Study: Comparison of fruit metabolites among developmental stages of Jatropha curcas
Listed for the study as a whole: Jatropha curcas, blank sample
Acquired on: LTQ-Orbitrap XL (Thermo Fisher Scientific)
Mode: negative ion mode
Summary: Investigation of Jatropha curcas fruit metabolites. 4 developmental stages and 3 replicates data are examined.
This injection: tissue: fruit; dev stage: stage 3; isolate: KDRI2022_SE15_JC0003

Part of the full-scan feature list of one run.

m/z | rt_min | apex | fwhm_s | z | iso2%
513.122 | 6.15 | 2.0e5 | 8 | - | -
217.037 | 6.15 | 2.0e5 | 8 | - | -
299.062 | 6.15 | 1.9e5 | 21 | - | -
225.079 | 6.15 | 1.3e5 | 18 | - | -
225.039 | 6.15 | 1.2e5 | 8 | - | -
580.209 | 6.15 | 1.1e5 | 22 | - | -
225.085 | 6.15 | 1.0e5 | 19 | - | -
225.083 | 6.15 | 1.0e5 | 14 | - | -
225.012 | 6.15 | 7.9e4 | 18 | - | -
179.060 | 6.18 | 2.6e5 | 18 | - | -
179.052 | 6.18 | 1.9e5 | 16 | - | -
179.048 | 6.18 | 1.7e5 | 16 | - | -
179.062 | 6.18 | 1.7e5 | 18 | - | -
419.140 | 6.18 | 9.5e4 | 8 | - | -
364.125 | 6.18 | 9.1e4 | 8 | - | -
371.119 | 6.18 | 8.6e4 | 8 | - | -
803.267 | 6.18 | 8.4e4 | 10 | - | -
298.114 | 6.18 | 7.6e4 | 22 | - | -
255.072 | 6.20 | 8.1e5 | 16 | 1 | -
225.068 | 6.20 | 3.6e5 | 14 | - | -
225.073 | 6.20 | 2.5e5 | 13 | - | -
225.053 | 6.20 | 2.3e5 | 22 | - | -
225.049 | 6.20 | 2.1e5 | 24 | - | -
269.087 | 6.20 | 1.6e5 | 19 | - | -
225.037 | 6.20 | 1.3e5 | 14 | - | -
225.084 | 6.20 | 1.3e5 | 16 | - | -
225.087 | 6.20 | 1.1e5 | 19 | - | -
225.041 | 6.20 | 9.6e4 | 19 | - | -
755.238 | 6.20 | 7.6e4 | 11 | 2 | -
283.067 | 6.20 | 7.1e4 | 22 | - | -
225.096 | 6.20 | 6.9e4 | 21 | - | -
225.028 | 6.20 | 6.8e4 | 6 | - | -
179.059 | 6.23 | 6.9e5 | 11 | - | -
209.067 | 6.23 | 3.8e5 | 16 | - | -
321.963 | 6.23 | 2.5e5 | 16 | - | -
179.061 | 6.23 | 2.0e5 | 14 | - | -
225.077 | 6.23 | 2.0e5 | 13 | - | -
179.045 | 6.23 | 2.0e5 | 10 | - | -
179.047 | 6.23 | 1.8e5 | 16 | - | -
225.047 | 6.23 | 1.8e5 | 22 | - | -
225.045 | 6.23 | 1.7e5 | 19 | - | -
357.104 | 6.23 | 1.7e5 | 14 | - | -
179.067 | 6.23 | 1.2e5 | 13 | - | -
179.042 | 6.23 | 9.6e4 | 32 | - | -
498.134 | 6.23 | 7.5e4 | 16 | 2 | -
919.315 | 6.23 | 7.4e4 | 16 | - | -
207.060 | 6.25 | 5.2e5 | 13 | 1 | -
125.024 | 6.25 | 3.1e5 | 21 | - | -
403.019 | 6.25 | 2.9e5 | 14 | 1 | -
312.130 | 6.25 | 2.7e5 | 8 | - | -
172.949 | 6.25 | 2.4e5 | 14 | - | -
221.067 | 6.25 | 2.2e5 | 11 | - | -
179.051 | 6.25 | 1.9e5 | 11 | - | -
225.074 | 6.25 | 1.8e5 | 24 | - | -
179.041 | 6.25 | 1.2e5 | 11 | - | -
365.085 | 6.25 | 1.1e5 | 8 | - | -
323.098 | 6.25 | 1.0e5 | 10 | - | -
179.068 | 6.25 | 7.9e4 | 21 | - | -
304.112 | 6.25 | 6.8e4 | 18 | - | -
348.102 | 6.28 | 7.1e5 | 16 | 1 | -
355.110 | 6.28 | 4.8e5 | 8 | - | -
175.047 | 6.28 | 3.6e5 | 8 | - | -
567.177 | 6.28 | 2.9e5 | 11 | 1 | -
582.143 | 6.28 | 2.2e5 | 6 | - | -
130.051 | 6.28 | 2.1e5 | 6 | - | -
589.161 | 6.28 | 1.7e5 | 8 | - | -
420.091 | 6.28 | 1.5e5 | 6 | - | -
263.077 | 6.28 | 1.5e5 | 9 | - | -
179.064 | 6.28 | 1.4e5 | 16 | - | -
875.325 | 6.28 | 1.3e5 | 11 | 1 | -
197.067 | 6.28 | 1.2e5 | 14 | - | -
924.259 | 6.28 | 1.2e5 | 8 | - | -
659.394 | 6.28 | 1.1e5 | 11 | 1 | -
353.013 | 6.28 | 1.1e5 | 13 | - | -
179.066 | 6.28 | 1.1e5 | 16 | - | -
433.075 | 6.28 | 9.9e4 | 6 | - | -
473.151 | 6.28 | 9.8e4 | 6 | - | -
293.009 | 6.28 | 9.0e4 | 11 | - | -
412.146 | 6.28 | 8.3e4 | 6 | - | -
225.032 | 6.28 | 7.3e4 | 22 | - | -
132.067 | 6.28 | 7.0e4 | 6 | - | -
517.163 | 6.31 | 4.1e5 | 8 | - | -
277.023 | 6.31 | 3.9e5 | 13 | - | -
515.065 | 6.31 | 3.8e5 | 11 | 1 | -
129.019 | 6.31 | 3.7e5 | 14 | - | -
354.140 | 6.31 | 2.3e5 | 6 | - | -
147.030 | 6.31 | 2.2e5 | 11 | - | -
309.023 | 6.31 | 1.4e5 | 13 | - | -
619.149 | 6.31 | 1.3e5 | 9 | - | -
471.075 | 6.31 | 1.3e5 | 11 | - | -
403.109 | 6.31 | 9.6e4 | 8 | - | -
174.077 | 6.31 | 9.2e4 | 6 | - | -
166.975 | 6.31 | 8.9e4 | 8 | - | -
484.015 | 6.31 | 8.3e4 | 13 | - | -
471.135 | 6.31 | 8.1e4 | 9 | - | -
401.093 | 6.31 | 8.0e4 | 6 | - | -
457.119 | 6.31 | 7.9e4 | 11 | - | -
459.135 | 6.33 | 3.2e5 | 6 | - | -
565.161 | 6.33 | 3.0e5 | 11 | - | -
488.162 | 6.33 | 2.3e5 | 13 | - | -
179.053 | 6.33 | 2.1e5 | 8 | - | -
859.279 | 6.33 | 1.3e5 | 9 | - | -
474.146 | 6.33 | 1.2e5 | 8 | - | -
516.193 | 6.33 | 1.1e5 | 6 | - | -
557.148 | 6.33 | 9.2e4 | 8 | - | -
551.182 | 6.33 | 8.5e4 | 11 | - | -
601.138 | 6.33 | 7.8e4 | 10 | - | -
167.056 | 6.33 | 6.8e4 | 11 | - | -
857.181 | 6.33 | 6.7e4 | 8 | - | -
507.156 | 6.36 | 8.1e5 | 10 | 1 | -
886.303 | 6.36 | 3.8e5 | 8 | 1 | -
439.076 | 6.36 | 3.2e5 | 11 | - | -
921.292 | 6.36 | 2.6e5 | 6 | 1 | -
801.251 | 6.36 | 2.4e5 | 8 | - | -
301.077 | 6.36 | 1.5e5 | 6 | - | -
593.156 | 6.36 | 1.5e5 | 14 | - | -
1153.291 | 6.36 | 1.3e5 | 6 | - | -
539.138 | 6.36 | 8.7e4 | 6 | - | -
813.251 | 6.36 | 7.1e4 | 6 | - | -
551.146 | 6.36 | 7.0e4 | 8 | - | -
639.198 | 6.39 | 7.9e5 | 6 | - | -
1032.333 | 6.39 | 7.3e5 | 8 | 1 | 16
225.025 | 6.39 | 6.6e5 | 8 | - | -
549.166 | 6.39 | 6.3e5 | 11 | 1 | -
299.098 | 6.39 | 5.5e5 | 8 | 1 | -
389.129 | 6.39 | 4.8e5 | 6 | - | -
899.279 | 6.39 | 4.0e5 | 16 | 1 | -
1123.316 | 6.39 | 2.4e5 | 8 | 1 | -
1374.450 | 6.39 | 1.6e5 | 8 | - | -
477.158 | 6.39 | 1.4e5 | 11 | - | -
179.044 | 6.39 | 1.3e5 | 22 | - | -
1074.325 | 6.39 | 1.3e5 | 8 | - | -
343.088 | 6.39 | 1.2e5 | 6 | - | -
537.166 | 6.39 | 1.2e5 | 10 | - | -
732.207 | 6.39 | 1.1e5 | 8 | - | -
1323.426 | 6.39 | 1.1e5 | 5 | - | -
1465.433 | 6.39 | 1.1e5 | 10 | - | -
484.139 | 6.39 | 8.5e4 | 8 | - | -
117.019 | 6.39 | 8.2e4 | 16 | - | -
199.055 | 6.39 | 7.4e4 | 30 | - | -
891.282 | 6.41 | 5.1e5 | 8 | - | -
1062.320 | 6.41 | 2.6e5 | 18 | 1 | -
899.781 | 6.41 | 2.0e5 | 8 | - | -
1071.842 | 6.41 | 2.0e5 | 15 | - | -
1245.886 | 6.41 | 1.7e5 | 8 | - | -
722.201 | 6.41 | 1.7e5 | 18 | - | -
1243.399 | 6.41 | 1.3e5 | 15 | - | -
1403.433 | 6.41 | 1.1e5 | 16 | 1 | -
354.999 | 6.41 | 7.1e4 | 10 | - | -
893.290 | 6.41 | 7.0e4 | 6 | - | -
1413.454 | 6.44 | 6.1e5 | 15 | - | -
1479.981 | 6.44 | 7.4e4 | 10 | - | -
387.134 | 6.47 | 9.2e4 | 12 | - | -
387.087 | 6.47 | 7.1e4 | 13 | - | -
387.139 | 6.47 | 7.0e4 | 7 | - | -
404.104 | 6.49 | 5.5e5 | 12 | 1 | -
267.072 | 6.49 | 3.9e5 | 15 | 1 | -
951.303 | 6.49 | 2.0e5 | 15 | 1 | -
565.071 | 6.49 | 1.5e5 | 13 | 1 | -
729.187 | 6.49 | 1.1e5 | 8 | - | -
438.931 | 6.49 | 1.0e5 | 13 | - | -
729.281 | 6.49 | 9.3e4 | 8 | - | -
729.172 | 6.49 | 7.8e4 | 8 | - | -
729.315 | 6.49 | 7.7e4 | 8 | - | -
729.149 | 6.49 | 6.8e4 | 8 | - | -
609.187 | 6.52 | 6.6e5 | 13 | 1 | -
225.057 | 6.52 | 1.8e5 | 13 | - | -
1245.384 | 6.52 | 1.7e5 | 15 | - | -
387.131 | 6.52 | 1.2e5 | 13 | - | -
1367.956 | 6.52 | 9.7e4 | 10 | - | -
387.101 | 6.52 | 9.7e4 | 26 | - | -
387.092 | 6.52 | 8.4e4 | 10 | - | -
440.928 | 6.52 | 7.8e4 | 15 | - | -
1245.309 | 6.52 | 7.6e4 | 8 | 1 | 67
387.084 | 6.52 | 7.5e4 | 8 | - | -
1412.452 | 6.55 | 7.1e5 | 15 | 2 | -
721.197 | 6.55 | 6.6e5 | 20 | - | -
903.193 | 6.55 | 6.2e5 | 13 | 1 | 54
1061.316 | 6.55 | 5.8e5 | 16 | - | -
1242.397 | 6.55 | 5.6e5 | 15 | - | -
1413.956 | 6.55 | 3.0e5 | 15 | - | -
1242.898 | 6.55 | 2.9e5 | 15 | - | -
1414.458 | 6.55 | 2.3e5 | 13 | - | -
1416.440 | 6.55 | 1.6e5 | 8 | - | -
1074.829 | 6.55 | 1.6e5 | 11 | - | -
387.128 | 6.55 | 1.5e5 | 13 | - | -
1115.335 | 6.55 | 1.3e5 | 16 | - | -
531.156 | 6.55 | 1.3e5 | 8 | - | -
189.040 | 6.55 | 1.3e5 | 15 | - | -
729.269 | 6.55 | 1.1e5 | 12 | - | -
387.142 | 6.55 | 8.9e4 | 10 | - | -
359.083 | 6.55 | 8.1e4 | 8 | - | -
729.163 | 6.55 | 7.2e4 | 7 | - | -
691.221 | 6.58 | 5.5e5 | 10 | - | -
1238.853 | 6.58 | 2.9e5 | 7 | 2 | -
533.135 | 6.58 | 2.8e5 | 8 | - | -
563.145 | 6.58 | 2.8e5 | 12 | - | -
191.020 | 6.58 | 2.1e5 | 11 | - | -
813.191 | 6.58 | 1.9e5 | 5 | - | -
341.095 | 6.58 | 1.7e5 | 24 | - | -
